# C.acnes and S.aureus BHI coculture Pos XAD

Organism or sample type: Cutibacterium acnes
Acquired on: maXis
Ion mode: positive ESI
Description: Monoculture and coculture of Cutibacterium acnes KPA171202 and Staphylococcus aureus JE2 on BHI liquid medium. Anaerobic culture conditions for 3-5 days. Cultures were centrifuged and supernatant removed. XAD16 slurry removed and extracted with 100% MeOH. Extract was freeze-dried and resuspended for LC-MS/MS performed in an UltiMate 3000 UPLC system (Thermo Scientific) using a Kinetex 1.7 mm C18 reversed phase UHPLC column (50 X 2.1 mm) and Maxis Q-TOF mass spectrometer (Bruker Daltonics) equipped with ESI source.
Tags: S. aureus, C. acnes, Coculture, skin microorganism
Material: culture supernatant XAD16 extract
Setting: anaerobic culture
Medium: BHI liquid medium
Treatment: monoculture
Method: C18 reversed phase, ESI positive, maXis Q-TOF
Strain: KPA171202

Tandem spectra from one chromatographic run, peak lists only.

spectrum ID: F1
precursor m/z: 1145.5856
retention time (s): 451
245.1180   4
284.1278   3
344.1875   5
360.1939   3
392.2215   3
462.2694   10
480.2755   4
481.1947   4
498.2802   3
499.2863   3
538.2734   7
539.2854   7
540.2776   3
560.2595   8
561.2730   4
562.2625   3
583.3172   8
625.3402   3
630.2708   3
652.3699   8
653.3798   5
1145.5898   100
//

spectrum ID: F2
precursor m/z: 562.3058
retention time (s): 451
116.0738   5
170.1197   4
183.1131   4
199.1075   17
217.1317   6
227.1040   9
229.1152   5
229.1536   12
230.1117   5
245.1287   23
246.1338   5
247.1270   4
295.1635   6
326.1610   5
342.1789   7
344.1836   9
345.1917   4
392.2295   6
455.2595   4
486.2694   14
539.2845   8
560.2617   100
//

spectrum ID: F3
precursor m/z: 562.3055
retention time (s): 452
118.0861   5
133.0679   5
156.0824   5
199.1073   17
217.1341   7
227.1034   14
229.1199   7
229.1566   22
242.1588   5
245.1304   6
247.1268   6
295.1634   10
342.1814   7
344.1798   12
375.2454   5
392.2206   10
453.2076   5
455.2712   13
458.2642   5
462.2553   6
472.2873   6
560.2618   100
//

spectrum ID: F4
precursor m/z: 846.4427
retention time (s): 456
119.0874   100
120.0901   11
129.0551   6
133.0640   3
135.0821   58
136.0853   4
147.0667   10
281.1383   36
282.1406   5
295.1201   4
415.2093   81
416.2133   21
417.2197   4
437.1934   80
438.1997   4
462.2612   4
560.2612   3
//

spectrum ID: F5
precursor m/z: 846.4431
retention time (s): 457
119.0872   100
120.0892   6
129.0551   7
135.0823   29
229.0519   7
229.1573   15
244.1334   12
261.1212   6
281.1412   16
326.2015   6
337.2410   7
415.2098   32
416.2178   12
436.2386   6
437.1922   70
438.2022   6
462.2677   10
538.2756   10
560.2542   15
576.2091   6
843.4265   11
844.4363   7
//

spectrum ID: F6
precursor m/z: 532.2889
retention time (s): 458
118.0906   17
119.0865   18
120.0865   7
126.0914   6
136.0795   5
147.0671   5
152.0769   5
208.0616   15
209.1347   8
211.1510   5
213.1652   13
215.1441   6
227.1415   12
227.1824   8
229.1532   6
241.1592   6
319.2448   14
337.2528   47
338.2560   9
462.2655   100
463.2689   27
480.2795   12
//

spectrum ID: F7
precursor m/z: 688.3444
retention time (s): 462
116.0745   10
183.1500   58
184.1526   4
189.0572   5
211.1445   57
212.1016   6
212.1483   11
229.1533   24
230.1161   8
244.1310   4
251.0694   4
268.0744   26
269.0752   5
279.0849   4
326.2076   12
335.1502   100
336.1513   19
363.1468   46
364.1458   9
365.1495   4
460.1971   6
560.2532   5
//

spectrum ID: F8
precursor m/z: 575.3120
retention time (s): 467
147.0761   12
197.1303   16
199.1474   13
208.0640   15
211.1406   15
215.1385   90
216.1391   13
223.1536   13
225.1286   13
230.1120   11
241.1828   11
245.1130   11
251.1515   15
253.1196   17
263.1330   12
270.1469   14
319.2408   17
337.2585   23
360.1977   15
462.2682   100
463.2849   16
537.3030   13
//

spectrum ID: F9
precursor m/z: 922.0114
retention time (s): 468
185.1669   5
200.1558   3
229.1494   4
230.1110   10
244.1293   5
245.1105   4
343.1354   4
365.1833   4
405.2329   3
462.2629   8
463.2672   3
502.2772   6
520.2651   3
538.2852   6
539.2889   3
543.2338   3
560.2510   10
561.2602   6
562.2573   3
583.3289   3
799.3286   5
922.0114   100
//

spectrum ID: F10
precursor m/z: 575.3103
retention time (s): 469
169.1321   13
183.1505   12
195.1155   10
215.1391   100
216.1391   13
223.1559   17
226.1612   16
227.1217   10
245.1142   13
251.1436   14
253.1160   19
270.1396   17
337.2542   27
361.1984   11
391.2326   18
409.2470   14
414.1915   11
462.2639   72
463.2709   24
480.2755   23
493.2652   10
537.3096   13
//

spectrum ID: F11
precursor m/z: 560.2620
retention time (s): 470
101.0754   3
129.1022   3
148.0604   6
162.0925   5
184.1365   3
195.1127   5
203.1045   5
211.1471   3
214.0773   3
215.0766   3
217.1362   3
229.1539   6
237.1977   3
245.1105   6
246.1140   4
247.1114   4
282.1550   3
298.1364   3
360.1867   3
543.1717   3
558.2626   3
560.2638   100
//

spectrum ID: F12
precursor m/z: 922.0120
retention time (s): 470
110.0766   5
147.0782   4
194.1072   4
203.1006   4
227.1012   6
229.1531   11
230.1125   4
293.0917   4
337.2197   4
337.2562   4
373.1656   4
437.1598   10
462.2332   7
462.2671   7
478.2233   4
540.2394   5
553.2855   4
560.2648   12
561.2684   6
790.0029   6
920.3917   5
922.0179   100
//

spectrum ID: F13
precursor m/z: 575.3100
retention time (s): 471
126.0934   12
157.0594   9
211.1447   19
215.1381   100
216.1423   15
223.1637   11
226.1546   12
227.1332   9
230.1113   11
244.1255   8
251.1480   24
254.1490   9
270.1472   12
296.1984   10
308.1956   22
319.2396   12
337.2508   22
409.2465   11
462.2677   74
463.2707   17
480.2762   10
537.2965   12
//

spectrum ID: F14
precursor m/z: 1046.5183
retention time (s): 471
218.1212   4
229.1562   4
245.1105   15
295.1710   4
302.1352   6
337.2470   7
462.2660   33
463.2657   7
480.2772   19
481.2756   5
498.2889   20
499.2947   7
508.2336   4
516.3019   9
517.3077   4
536.2554   4
538.2856   15
539.2922   5
560.2668   18
584.3301   6
798.3257   5
1046.5116   100
//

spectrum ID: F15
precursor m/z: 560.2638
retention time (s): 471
153.0653   2
156.0821   2
156.1051   2
170.0582   3
184.0685   2
208.0658   2
226.1148   4
229.1538   7
230.1575   3
244.1353   2
245.1187   4
257.0950   3
261.0488   3
266.1224   2
283.1218   3
292.1588   2
339.2010   2
360.2182   2
455.2853   2
471.2026   2
558.2180   2
560.2604   100
//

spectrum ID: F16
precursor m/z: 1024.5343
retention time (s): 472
245.1136   52
295.1647   100
296.1663   12
314.1856   21
342.1800   21
355.1589   18
373.1702   18
374.1816   16
392.2167   75
393.2220   29
455.2656   15
462.2673   15
511.2909   33
539.2844   90
540.2871   30
560.2585   13
583.3190   36
584.3229   16
652.3696   59
653.3783   27
780.4274   17
827.4497   13
//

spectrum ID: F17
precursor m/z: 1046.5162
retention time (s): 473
183.1521   4
245.1162   6
260.1225   2
344.1819   6
375.1365   3
462.2242   3
462.2711   18
463.2726   4
472.2956   3
480.2777   13
498.2863   10
516.2927   5
520.2661   4
530.2550   5
538.2274   4
538.2778   7
560.2618   6
561.2578   4
652.2690   3
798.3329   4
917.4698   3
1046.5195   100
//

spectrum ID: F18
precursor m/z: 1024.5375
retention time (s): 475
245.1132   44
295.1642   74
296.1651   12
314.1876   17
355.1609   14
356.1479   10
373.1696   29
392.2172   77
393.2202   19
455.2614   16
472.2876   8
486.2666   9
511.2885   36
539.2861   100
540.2900   35
560.2645   9
583.3234   44
584.3271   16
652.3723   60
653.3731   25
780.4352   17
781.4321   11
//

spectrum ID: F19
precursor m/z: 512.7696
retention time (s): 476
126.0224   17
185.1332   4
199.1483   11
208.0641   34
209.1323   9
211.1505   4
213.1632   9
217.1337   4
227.1421   18
227.1801   8
229.1592   5
245.1160   11
295.1671   4
295.2032   3
319.2411   20
337.2513   56
462.2672   100
480.2802   8
//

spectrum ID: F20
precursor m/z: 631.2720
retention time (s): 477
130.0668   6
147.0765   7
170.0653   3
183.0908   4
184.0776   30
198.0846   4
211.1458   4
229.0975   100
230.1025   8
231.1136   7
240.1044   4
241.0834   7
255.1475   5
257.0867   5
258.1087   20
259.1107   4
276.1159   9
328.1640   5
337.2522   5
356.1561   5
462.2742   7
485.1988   6
//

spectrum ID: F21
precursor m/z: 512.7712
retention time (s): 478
126.0230   14
159.1184   4
199.1481   5
208.0640   27
209.1332   8
211.1490   4
213.1653   9
225.1626   3
227.1433   19
227.1791   6
229.1602   4
241.1585   5
241.1970   4
245.1162   9
248.0931   3
295.1654   5
295.2083   4
319.2413   18
337.2522   63
352.1608   3
462.2675   100
480.2737   4
//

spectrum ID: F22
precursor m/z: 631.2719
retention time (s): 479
147.0756   12
183.0936   16
184.0756   20
185.0791   4
188.0713   7
199.1462   4
227.0998   4
229.0973   100
229.1533   9
230.0977   21
241.0785   16
244.1306   6
255.1534   4
258.1085   23
276.1157   8
283.1364   4
328.1678   8
329.1682   5
356.1644   4
412.1909   4
462.2680   10
485.1990   9
//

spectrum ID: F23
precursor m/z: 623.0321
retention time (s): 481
287.9462   4
289.9424   6
290.9286   4
291.9362   4
329.9590   4
331.9537   11
351.9573   5
353.9519   4
373.9618   5
393.9702   22
395.9703   4
413.9756   12
415.9745   12
455.9880   16
457.9813   6
475.9904   18
477.9893   30
478.9833   4
540.0058   96
541.0067   10
558.0171   35
623.0331   100
//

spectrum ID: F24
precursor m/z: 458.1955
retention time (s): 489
142.0584   3
144.0866   4
148.0587   3
154.0495   12
169.1326   5
183.1495   8
187.1383   3
189.1083   3
202.0576   12
207.1141   4
209.1005   5
229.0926   3
229.1546   100
230.1653   8
244.1083   4
261.1344   4
275.1132   3
381.0922   4
441.2943   3
//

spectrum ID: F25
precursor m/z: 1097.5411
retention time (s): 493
120.0835   6
217.1322   7
379.1818   6
385.2484   6
413.2581   6
420.1550   7
428.1744   6
462.2656   7
463.2671   9
538.2832   19
539.2716   7
542.2482   7
560.2649   83
561.2653   22
562.2621   15
563.2607   7
577.3475   6
578.2393   7
595.3358   6
1075.5608   8
1076.5541   7
1097.5349   100
//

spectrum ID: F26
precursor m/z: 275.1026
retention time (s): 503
107.0554   5
118.0634   8
123.0766   5
130.0669   6
131.0684   5
137.0848   5
140.0512   5
142.0698   9
146.9902   7
156.0831   31
157.0863   9
159.0914   9
168.0781   10
184.0766   100
185.0779   27
185.1066   6
202.0870   37
203.0913   14
212.0758   7
216.0754   7
240.0694   6
256.2617   7
//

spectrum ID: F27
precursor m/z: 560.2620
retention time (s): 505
116.0744   1
118.0951   2
147.1142   1
155.0838   2
166.0930   1
171.0822   1
195.0750   1
199.1055   3
211.1370   2
213.0623   2
229.1442   2
230.1213   2
241.1689   1
245.1107   2
246.0860   2
296.0404   1
299.2625   2
350.1042   2
478.1524   1
558.1917   1
558.2379   3
560.2609   100
//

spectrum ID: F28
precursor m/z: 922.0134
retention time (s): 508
139.0287   3
197.1340   6
215.1418   3
229.1585   4
233.1315   3
244.1273   6
294.1167   4
316.1893   4
408.1583   4
409.2191   3
462.2576   6
480.2829   4
502.2575   3
520.2673   5
538.2854   14
560.2141   4
560.2615   24
561.2806   6
562.2695   7
572.2310   3
591.1997   4
922.0098   100
//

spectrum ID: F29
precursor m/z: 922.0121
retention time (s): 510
132.9917   3
169.0943   3
170.0609   5
183.1491   5
229.1525   4
324.1429   4
344.1824   4
395.2561   3
407.2328   4
420.2012   3
440.3048   4
484.2563   4
502.2528   4
520.2770   5
536.1840   3
538.2759   7
538.3100   6
539.2897   5
560.2571   21
561.2691   7
677.9782   4
922.0119   100
//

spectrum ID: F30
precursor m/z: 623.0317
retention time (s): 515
125.9942   6
204.9738   5
269.9380   6
289.9434   11
290.9267   5
331.9531   14
333.9467   5
351.9581   10
353.9552   5
373.9645   5
393.9695   30
395.9667   5
413.9755   18
415.9730   15
455.9872   23
457.9862   8
475.9934   29
477.9890   43
540.0059   100
541.0100   12
558.0185   34
623.0309   65
//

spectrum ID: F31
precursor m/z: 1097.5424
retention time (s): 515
217.1261   6
229.1617   6
244.1107   5
372.1539   7
454.2226   5
455.2603   7
462.2577   8
463.2727   11
538.2778   14
553.1873   6
560.2615   100
561.2114   6
561.2684   43
562.2237   5
562.2643   12
583.3185   6
594.3499   8
595.3124   6
1076.5751   12
1077.5536   11
1094.9011   6
1097.5397   90
//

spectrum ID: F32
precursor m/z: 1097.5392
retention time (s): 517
213.1273   6
229.1535   8
244.1354   8
245.1093   11
338.2561   7
344.1757   7
360.1567   5
454.2281   6
462.2799   8
463.2718   8
538.2836   13
560.2643   100
561.2712   34
562.2681   21
574.2369   7
576.2559   5
742.2482   6
811.3877   5
1076.5400   13
1077.5615   14
1078.5590   9
1097.5402   84
//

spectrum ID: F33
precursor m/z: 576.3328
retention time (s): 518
110.0744   9
137.0701   6
140.0358   7
199.1545   8
208.0617   14
209.0638   6
211.1450   16
215.1397   12
227.1429   7
227.1761   6
229.1559   7
242.1653   8
316.1805   6
320.2438   13
337.2509   24
338.2560   18
361.1596   7
462.2666   100
463.2665   26
464.2718   6
480.2788   7
574.2559   12
//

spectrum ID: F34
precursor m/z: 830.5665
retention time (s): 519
169.1001   7
209.1330   17
211.1430   7
225.1626   10
227.1481   8
229.1569   11
244.1252   9
295.2073   9
319.2409   25
337.2542   53
338.2583   17
422.2755   8
440.2810   29
441.2865   10
462.2664   28
522.3231   29
523.3309   8
560.2693   100
561.2584   27
562.2293   8
776.5342   33
777.5391   10
//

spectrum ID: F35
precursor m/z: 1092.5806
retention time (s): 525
261.1249   5
326.2134   4
376.1792   8
454.1788   4
462.2731   8
538.2764   6
539.2838   4
560.2629   100
561.2703   30
562.2036   3
562.2657   6
576.2579   4
601.2513   4
602.2693   4
616.3028   3
647.3990   4
714.3459   6
715.3455   3
726.3528   3
1075.5540   16
1076.5834   8
1077.5652   7
//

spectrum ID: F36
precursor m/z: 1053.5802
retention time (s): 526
228.0992   3
395.2487   3
414.2651   3
462.2681   9
463.2817   4
480.2699   8
485.2519   3
502.2563   9
516.2882   4
520.2684   33
521.2774   6
522.2858   5
534.1496   3
538.1918   4
538.2798   100
539.2880   40
540.2811   8
541.2880   6
560.2602   24
561.2568   5
582.2386   3
1053.5787   4
//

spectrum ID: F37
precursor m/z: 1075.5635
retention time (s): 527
132.0504   4
226.0743   3
260.1574   4
299.2772   4
428.2178   5
437.1723   3
462.2601   3
520.2783   6
538.2736   17
539.2813   7
540.2733   9
558.1935   3
560.2625   100
561.1909   7
561.2676   25
562.2628   10
606.3337   3
759.3956   3
//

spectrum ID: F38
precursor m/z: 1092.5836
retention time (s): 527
184.0674   4
233.1243   4
258.0128   4
341.1630   4
344.1856   6
373.1820   4
376.1949   7
454.1945   5
462.2625   8
538.2760   10
539.2807   4
540.2921   4
560.2645   100
561.2651   40
562.2647   5
563.2646   6
576.2713   4
577.2767   4
577.3462   4
1075.5521   12
1076.5675   6
1077.5752   5
//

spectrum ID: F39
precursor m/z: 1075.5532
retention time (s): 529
298.1310   4
408.1625   4
480.2686   5
497.1857   3
520.2671   5
538.2822   26
539.2805   14
559.2031   4
560.2636   100
561.1870   4
561.2675   23
562.2703   12
721.3575   4
950.4449   4
1055.5731   4
1075.5518   11
//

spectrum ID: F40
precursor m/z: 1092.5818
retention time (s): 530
229.1474   4
233.1266   6
244.1198   5
261.1255   6
343.1651   5
344.1889   8
462.2548   5
538.2700   7
539.2995   9
558.2560   5
560.2672   100
561.2787   29
562.2433   5
562.2828   6
601.2751   7
603.2678   5
714.3488   4
715.3632   5
1075.5725   22
1076.5360   9
1076.5768   9
1090.5013   5
//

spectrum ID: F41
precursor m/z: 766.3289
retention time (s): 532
102.0589   6
147.0096   6
231.0991   8
244.1377   7
247.0952   7
322.1501   7
372.2138   6
395.2667   6
451.2184   6
461.1954   6
462.2666   10
480.2875   6
484.2551   7
520.2792   16
532.2865   6
538.3036   19
560.2678   100
561.2489   18
561.2852   24
562.2707   15
570.2638   6
584.3485   8
//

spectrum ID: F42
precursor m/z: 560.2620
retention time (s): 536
104.0567   1
142.0668   2
152.1054   2
172.0945   1
182.1530   1
199.1147   2
203.1248   1
213.0569   1
227.1560   1
229.0996   1
229.1519   3
270.1528   1
279.1976   1
335.0598   1
335.1569   1
360.1937   2
368.1720   1
427.2112   1
463.2664   1
517.2624   1
558.2384   1
560.2614   100
//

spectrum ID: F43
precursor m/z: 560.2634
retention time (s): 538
102.0519   2
157.0839   2
159.1264   1
195.0822   2
195.1133   3
196.1422   2
199.1110   2
205.0685   1
213.0925   2
227.0710   1
229.1600   1
244.1282   1
263.0682   1
263.1341   2
326.1653   1
344.1878   2
384.1387   2
414.1900   1
503.2307   1
558.1855   1
558.2487   2
560.2640   100
//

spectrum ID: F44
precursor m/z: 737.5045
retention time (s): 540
133.0849   4
184.0796   5
199.1042   3
215.1443   3
229.1041   3
229.1527   5
247.0739   3
255.0583   2
326.1492   2
326.2076   4
344.1599   3
364.1283   2
383.1248   3
437.2006   3
460.2063   2
462.2629   4
538.2788   4
560.2589   16
588.2655   3
702.2175   3
718.2437   3
737.5024   100
//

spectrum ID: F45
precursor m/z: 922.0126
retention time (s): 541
162.0504   5
207.1484   3
224.1272   3
244.1290   6
284.1191   4
346.9142   3
413.2514   3
461.1966   3
462.2592   3
479.3213   3
520.2623   3
521.2623   4
523.2723   3
538.2817   9
540.2682   3
560.2633   28
561.2590   14
562.2472   5
709.3729   3
723.3443   3
920.4388   3
922.0124   100
//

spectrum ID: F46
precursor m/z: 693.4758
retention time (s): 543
111.0513   1
184.0738   1
201.1137   1
203.0788   1
213.1661   1
229.1552   1
230.1105   1
244.1339   1
269.0841   1
270.2446   1
271.2365   1
324.1513   1
332.1467   1
365.2073   1
413.2599   2
462.2726   1
525.2850   1
560.2667   2
561.2567   2
690.3494   1
691.2278   1
693.4741   100
//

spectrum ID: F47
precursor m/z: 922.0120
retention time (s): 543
327.1463   3
350.1036   3
415.2152   3
422.2176   3
454.1771   3
462.2621   4
463.2070   3
528.2125   3
538.2862   6
539.2691   4
560.2618   24
561.2672   12
565.9658   3
620.2239   4
677.9783   3
905.2373   3
919.3822   3
922.0093   100
//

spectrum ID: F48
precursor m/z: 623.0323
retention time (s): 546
204.9762   4
287.9482   3
289.9444   5
290.9268   4
291.9386   4
331.9531   11
351.9584   7
353.9585   6
393.9684   22
395.9652   4
413.9783   14
415.9699   10
455.9850   19
457.9820   4
475.9917   18
477.9887   38
478.9894   6
540.0068   99
541.0075   10
558.0161   31
559.0217   5
623.0323   100
//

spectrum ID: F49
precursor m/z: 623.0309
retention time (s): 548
287.9486   4
289.9426   8
291.9385   5
329.9575   5
331.9542   11
351.9606   6
353.9543   4
373.9661   5
393.9713   18
395.9664   5
413.9776   12
415.9720   11
455.9874   20
457.9834   5
475.9943   20
477.9877   42
478.9865   5
540.0060   96
541.0085   12
558.0172   34
559.0199   5
623.0327   100
//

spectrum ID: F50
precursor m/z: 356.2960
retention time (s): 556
96.9965   39
102.0432   22
119.0563   100
120.0531   25
121.0487   23
133.0713   60
134.0704   21
137.0647   46
146.0650   29
147.0782   26
151.0795   35
161.0624   23
166.1210   24
168.0984   21
184.1837   22
193.1313   41
198.0558   21
223.0872   35
243.1121   28
249.1880   20
316.2816   22
338.2117   22
//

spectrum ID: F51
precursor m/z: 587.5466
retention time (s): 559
185.9516   3
197.0972   4
199.0946   4
214.0811   4
227.1616   3
245.1836   4
247.1769   3
285.1116   3
302.1743   4
308.2949   4
317.1753   4
329.9580   5
367.2353   4
371.2328   3
385.2372   5
462.2729   4
489.1255   3
542.2578   4
558.0216   6
560.2699   4
585.3486   5
587.5466   100
//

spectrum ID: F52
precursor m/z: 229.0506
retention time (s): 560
107.0644   10
118.0838   5
121.0785   5
123.0818   4
124.0871   4
134.0432   6
142.0693   10
148.0864   13
149.0766   4
157.0853   5
167.0608   5
168.0664   5
181.0952   13
182.0839   9
183.0917   100
184.0938   15
185.2113   4
199.1160   4
//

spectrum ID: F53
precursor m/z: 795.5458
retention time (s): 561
110.0730   3
136.0610   2
177.0138   2
177.1173   3
227.1564   3
229.0999   3
229.1662   2
319.1849   3
340.1442   2
385.1975   2
395.2517   3
446.1292   3
462.2644   3
502.2627   6
538.2886   5
560.2592   13
561.2545   6
562.2574   3
590.2191   2
757.5324   5
781.5632   2
795.5443   100
//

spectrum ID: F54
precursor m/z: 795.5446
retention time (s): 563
148.0615   2
169.1337   4
178.1156   3
195.0472   2
212.0983   3
244.1229   2
254.9617   2
259.0527   2
262.0918   3
296.9834   2
387.0967   3
423.3116   3
503.2615   3
520.2653   3
538.2756   4
560.2583   12
561.2603   5
562.2614   2
621.1562   2
793.3425   2
793.5984   3
795.5464   100
//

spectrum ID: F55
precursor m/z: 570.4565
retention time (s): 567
133.0878   100
134.0901   4
177.1134   63
178.1163   6
195.1239   5
221.1375   11
239.1525   9
282.2849   3
283.1741   6
309.1953   3
327.2002   15
328.2108   3
364.1820   4
371.2268   43
372.2271   10
570.4616   3
//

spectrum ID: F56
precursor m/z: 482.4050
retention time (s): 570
133.0864   82
134.0904   7
151.0991   4
177.1136   39
178.1172   3
195.1250   21
209.1360   4
221.1350   6
224.1318   4
239.1478   19
283.1743   100
284.1829   4
295.2473   3
436.2022   4
//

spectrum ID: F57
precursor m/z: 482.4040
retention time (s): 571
120.0822   4
133.0875   100
134.0905   8
151.0960   5
177.1120   30
195.1221   18
196.1254   3
221.1407   4
239.1485   24
283.1755   81
284.1765   12
418.1869   4
435.2000   4
479.2420   3
//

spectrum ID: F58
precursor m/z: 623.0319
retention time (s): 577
289.9407   6
291.9384   4
331.9554   11
351.9604   6
353.9530   4
391.9725   4
393.9703   19
413.9750   13
415.9730   11
455.9866   20
457.9866   5
475.9925   22
477.9896   33
478.9898   4
540.0048   92
541.0069   11
558.0165   27
620.4387   4
623.0317   100
//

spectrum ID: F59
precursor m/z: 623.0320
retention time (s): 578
269.9356   7
287.9483   6
289.9437   7
290.9256   4
331.9541   12
351.9591   8
353.9548   5
393.9688   26
411.9801   4
413.9763   18
415.9713   15
455.9871   18
457.9782   6
475.9944   26
477.9867   39
478.9837   5
540.0052   100
541.0068   12
558.0166   35
619.4421   4
620.4450   8
623.0318   88
//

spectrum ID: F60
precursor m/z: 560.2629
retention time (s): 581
111.0636   1
112.0793   1
126.0970   1
149.0558   1
159.0904   2
163.1180   1
170.0787   1
183.0945   1
184.0755   2
217.1241   1
225.0638   2
227.0644   1
229.1554   2
241.0602   1
245.1131   1
263.1431   2
281.2674   1
287.9990   2
290.2168   2
416.1644   1
558.2618   2
560.2605   100
//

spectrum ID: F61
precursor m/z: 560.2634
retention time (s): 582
156.0994   2
170.1171   2
194.0139   2
201.1196   2
229.1503   6
230.9718   2
245.1135   2
255.1754   2
285.1056   2
298.1308   2
307.1213   1
312.1447   1
321.1286   2
336.1339   2
365.2589   2
415.1425   2
415.1916   2
462.2688   2
463.2816   2
518.2845   3
557.3835   2
560.2632   100
//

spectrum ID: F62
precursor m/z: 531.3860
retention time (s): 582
120.0813   3
155.0846   2
208.0615   5
213.1054   2
227.1457   7
227.1808   2
255.1704   2
259.1104   2
285.0469   2
311.2595   2
319.2456   6
328.1625   2
337.2503   16
350.1402   2
358.1345   3
462.2671   27
463.2679   9
480.2759   2
487.2262   2
498.2952   2
529.4106   2
531.3855   100
//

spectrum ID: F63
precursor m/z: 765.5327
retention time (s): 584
101.0714   2
104.1117   2
158.9813   2
164.0833   2
177.1174   2
229.0487   2
265.1861   2
289.9716   2
310.2062   2
313.1587   2
338.2528   3
357.1543   2
437.1994   2
438.1996   2
560.2637   23
561.2653   8
562.2577   2
650.2460   1
726.0759   1
762.5596   2
763.4301   2
765.5349   100
//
